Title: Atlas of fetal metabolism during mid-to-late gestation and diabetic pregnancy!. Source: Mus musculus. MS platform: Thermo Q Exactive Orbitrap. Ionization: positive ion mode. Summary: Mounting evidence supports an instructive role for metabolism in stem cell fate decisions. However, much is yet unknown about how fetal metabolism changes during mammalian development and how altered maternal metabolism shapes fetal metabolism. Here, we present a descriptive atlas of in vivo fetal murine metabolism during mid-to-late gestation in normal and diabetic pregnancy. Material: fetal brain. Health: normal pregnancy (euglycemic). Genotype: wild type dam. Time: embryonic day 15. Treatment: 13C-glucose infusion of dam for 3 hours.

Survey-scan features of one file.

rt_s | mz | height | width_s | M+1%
555 | 289.0383 | 2.3e4 | 19 | -
555 | 287.0320 | 2.2e4 | 19 | -
555 | 435.0761 | 2.0e4 | 13 | -
559 | 273.0364 | 1.4e5 | 19 | -
559 | 274.0398 | 1.0e5 | 19 | -
559 | 275.0432 | 8.7e4 | 19 | -
559 | 276.0466 | 7.9e4 | 19 | -
559 | 267.0566 | 6.5e4 | 19 | -
559 | 308.0752 | 6.3e4 | 26 | -
559 | 617.8224 | 6.3e4 | 38 | 66
559 | 310.1120 | 6.2e4 | 19 | -
559 | 219.0051 | 5.5e4 | 19 | -
559 | 184.0987 | 5.5e4 | 19 | -
559 | 313.0286 | 5.3e4 | 16 | -
559 | 277.0500 | 5.0e4 | 19 | -
559 | 316.1328 | 4.3e4 | 13 | -
559 | 237.0156 | 4.3e4 | 16 | -
559 | 291.0469 | 4.3e4 | 16 | -
559 | 309.0766 | 3.9e4 | 16 | -
559 | 231.0107 | 3.9e4 | 29 | -
559 | 220.0084 | 3.8e4 | 19 | -
559 | 312.1193 | 3.8e4 | 19 | -
559 | 221.0116 | 3.6e4 | 19 | -
559 | 311.0824 | 3.5e4 | 16 | -
559 | 266.0532 | 3.5e4 | 19 | -
559 | 316.0391 | 3.4e4 | 13 | -
559 | 315.0353 | 3.3e4 | 13 | -
559 | 278.0535 | 3.3e4 | 16 | -
559 | 222.0150 | 3.3e4 | 16 | -
559 | 314.0321 | 3.3e4 | 16 | -
559 | 238.0189 | 3.1e4 | 16 | -
559 | 312.0866 | 2.9e4 | 16 | -
559 | 239.0220 | 2.8e4 | 13 | -
559 | 293.0536 | 2.7e4 | 13 | -
559 | 223.0185 | 2.6e4 | 16 | -
559 | 292.0505 | 2.4e4 | 16 | -
559 | 329.0041 | 2.4e4 | 156 | -
559 | 290.0631 | 2.3e4 | 13 | -
559 | 313.1227 | 2.2e4 | 16 | -
559 | 294.0570 | 2.2e4 | 16 | -
559 | 240.0257 | 2.1e4 | 16 | -
559 | 414.8831 | 2.0e4 | 16 | -
559 | 295.0606 | 1.4e4 | 13 | -
562 | 205.1545 | 1.8e5 | 23 | 8
562 | 303.0468 | 3.7e4 | 19 | -
562 | 321.0575 | 2.4e4 | 19 | -
562 | 308.2314 | 2.0e4 | 20 | -
562 | 240.9249 | 1.9e4 | 16 | -
565 | 337.1709 | 4.9e4 | 19 | -
565 | 309.1651 | 4.7e4 | 57 | 25
565 | 589.0429 | 3.5e4 | 13 | 48
565 | 142.9480 | 3.3e4 | 19 | -
565 | 347.1665 | 2.7e4 | 19 | -
565 | 343.1913 | 2.3e4 | 16 | -
565 | 346.1242 | 1.9e4 | 19 | -
565 | 596.0606 | 1.9e4 | 36 | -
565 | 205.1182 | 1.8e4 | 20 | -
565 | 117.0741 | 1.2e4 | 33 | -
568 | 405.0085 | 2.0e5 | 23 | 12
568 | 586.0942 | 1.4e5 | 23 | -
568 | 587.0976 | 1.3e5 | 20 | 44
568 | 104.0783 | 1.1e5 | 16 | -
568 | 590.1079 | 8.2e4 | 20 | -
568 | 589.1050 | 4.6e4 | 16 | -
568 | 319.1605 | 2.1e4 | 16 | -
568 | 198.0273 | 2.1e4 | 13 | -
568 | 193.1333 | 2.0e4 | 175 | -
568 | 315.1849 | 2.0e4 | 19 | -
568 | 596.1850 | 1.8e4 | 45 | -
568 | 428.0783 | 1.7e4 | 16 | -
568 | 262.1436 | 8.8e3 | 13 | -
571 | 104.1102 | 1.6e5 | 23 | -
571 | 104.1217 | 5.1e4 | 17 | -
571 | 104.0936 | 4.8e4 | 26 | -
571 | 104.1124 | 4.6e4 | 20 | -
571 | 605.9784 | 3.9e4 | 20 | -
571 | 226.0555 | 3.8e4 | 36 | -
571 | 725.9240 | 3.6e4 | 20 | -
571 | 104.1012 | 3.4e4 | 20 | -
571 | 148.0966 | 2.5e4 | 46 | -
571 | 318.1767 | 2.2e4 | 13 | -
571 | 681.3539 | 1.8e4 | 39 | -
571 | 244.1175 | 1.7e4 | 109 | -
575 | 422.0352 | 2.2e5 | 23 | 10
575 | 627.9478 | 1.3e5 | 26 | 26
575 | 427.0944 | 1.2e5 | 23 | 16
575 | 97.9917 | 4.9e4 | 416 | -
575 | 649.0206 | 4.0e4 | 23 | -
575 | 507.6949 | 2.3e4 | 20 | 84
575 | 649.9296 | 2.2e4 | 39 | -
575 | 567.9687 | 2.2e4 | 30 | -
575 | 366.0958 | 1.8e4 | 13 | -
575 | 590.9873 | 1.4e4 | 20 | -
575 | 97.0280 | 8.6e3 | 13 | -
578 | 104.1089 | 1.5e5 | 26 | -
578 | 546.9981 | 1.5e5 | 26 | 23
578 | 212.1754 | 1.5e5 | 66 | -
578 | 212.1054 | 1.0e5 | 29 | -
578 | 364.0642 | 7.1e4 | 23 | -
578 | 260.0525 | 5.3e4 | 26 | -
578 | 348.0695 | 5.0e4 | 26 | -
578 | 327.5959 | 4.6e4 | 16 | -
578 | 104.0924 | 4.6e4 | 20 | -
578 | 513.0185 | 2.8e4 | 20 | -
578 | 589.0084 | 2.4e4 | 26 | -
578 | 508.3051 | 2.2e4 | 20 | -
578 | 538.0825 | 2.2e4 | 16 | -
578 | 827.7547 | 2.2e4 | 53 | -
578 | 545.9489 | 1.5e4 | 23 | -
578 | 595.9350 | 1.2e4 | 49 | -
581 | 177.0504 | 2.2e5 | 17 | -
581 | 621.3178 | 2.1e5 | 53 | -
581 | 621.4433 | 1.9e5 | 56 | -
581 | 104.1362 | 1.6e5 | 26 | -
581 | 104.1183 | 1.1e5 | 26 | -
581 | 178.0538 | 1.0e5 | 17 | -
581 | 319.1129 | 1.0e5 | 20 | -
581 | 621.6941 | 1.0e5 | 49 | -
581 | 136.0617 | 8.4e4 | 139 | -
581 | 179.0572 | 5.7e4 | 17 | -
581 | 551.9520 | 5.4e4 | 39 | -
581 | 586.9752 | 5.4e4 | 30 | -
581 | 484.2754 | 2.6e4 | 20 | -
581 | 135.0481 | 1.8e4 | 13 | -
581 | 136.0514 | 1.6e4 | 13 | -
581 | 386.2314 | 1.6e4 | 20 | -
581 | 719.0894 | 1.5e4 | 36 | -
585 | 709.7907 | 1.7e5 | 53 | -
585 | 710.2203 | 1.7e5 | 53 | -
585 | 212.1270 | 1.5e5 | 49 | -
585 | 243.0261 | 1.4e5 | 23 | -
585 | 710.3633 | 1.0e5 | 56 | -
585 | 709.6473 | 8.4e4 | 43 | 36
585 | 621.0670 | 7.6e4 | 49 | 22
585 | 267.0565 | 6.7e4 | 19 | -
585 | 265.1113 | 6.0e4 | 33 | -
585 | 244.0293 | 5.7e4 | 19 | -
585 | 104.0969 | 5.1e4 | 13 | -
585 | 768.0314 | 5.0e4 | 16 | 49
585 | 104.1031 | 4.5e4 | 32 | -
585 | 231.0358 | 3.8e4 | 19 | -
585 | 750.0683 | 3.0e4 | 23 | -
585 | 249.0461 | 2.7e4 | 19 | -
585 | 772.0414 | 2.2e4 | 16 | -
585 | 417.1605 | 2.0e4 | 16 | -
585 | 567.9293 | 1.2e4 | 16 | -
585 | 118.0687 | 1.0e4 | 36 | -
588 | 280.0698 | 2.0e5 | 19 | -
588 | 281.0731 | 2.0e5 | 19 | -
588 | 375.1138 | 1.9e5 | 19 | 14
588 | 225.0156 | 1.4e5 | 19 | -
588 | 262.0400 | 1.3e5 | 19 | -
588 | 284.0831 | 1.2e5 | 19 | -
588 | 264.0467 | 1.2e5 | 19 | -
588 | 263.0433 | 9.7e4 | 19 | -
588 | 282.0765 | 9.2e4 | 19 | -
588 | 212.0643 | 8.8e4 | 13 | -
588 | 283.0184 | 8.0e4 | 23 | -
588 | 226.0188 | 6.7e4 | 19 | -
588 | 228.0256 | 5.4e4 | 19 | -
588 | 283.0800 | 5.0e4 | 19 | -
588 | 227.0224 | 5.0e4 | 19 | -
588 | 265.0496 | 4.2e4 | 19 | -
588 | 744.0816 | 3.7e4 | 23 | 36
588 | 284.0220 | 3.6e4 | 26 | -
588 | 245.0330 | 3.5e4 | 23 | -
588 | 262.1388 | 3.2e4 | 26 | -
588 | 221.1489 | 2.7e4 | 33 | -
588 | 229.0289 | 2.7e4 | 19 | -
588 | 790.0020 | 2.6e4 | 19 | -
588 | 145.0970 | 2.4e4 | 59 | -
588 | 98.9845 | 2.3e4 | 13 | -
588 | 289.0382 | 2.2e4 | 16 | -
588 | 127.0391 | 2.2e4 | 16 | -
588 | 207.0053 | 2.2e4 | 16 | -
588 | 247.0396 | 2.1e4 | 16 | -
588 | 230.0322 | 1.6e4 | 13 | -
591 | 621.1928 | 1.6e5 | 56 | -
591 | 212.0116 | 1.3e5 | 26 | -
591 | 277.1024 | 7.6e4 | 20 | -
591 | 290.1452 | 7.5e4 | 20 | -
591 | 828.0885 | 6.9e4 | 53 | 88
591 | 273.1473 | 6.1e4 | 29 | -
591 | 104.0784 | 5.3e4 | 23 | -
591 | 286.0283 | 3.2e4 | 23 | -
591 | 462.1935 | 3.2e4 | 23 | -
591 | 285.0248 | 2.9e4 | 23 | -
591 | 503.1031 | 2.1e4 | 16 | -
591 | 993.7062 | 2.0e4 | 53 | -
591 | 365.2061 | 1.5e4 | 298 | -
591 | 300.1914 | 1.4e4 | 13 | -
591 | 280.1621 | 1.1e4 | 139 | -
591 | 78.8969 | 1.1e4 | 30 | -
591 | 189.1134 | 1.1e4 | 163 | -
591 | 146.1174 | 8.6e3 | 63 | -
594 | 336.1394 | 1.7e5 | 20 | 15
594 | 621.5685 | 1.6e5 | 49 | -
594 | 287.0869 | 1.1e5 | 16 | -
594 | 516.1850 | 1.1e5 | 16 | -
594 | 276.1550 | 1.1e5 | 23 | 15
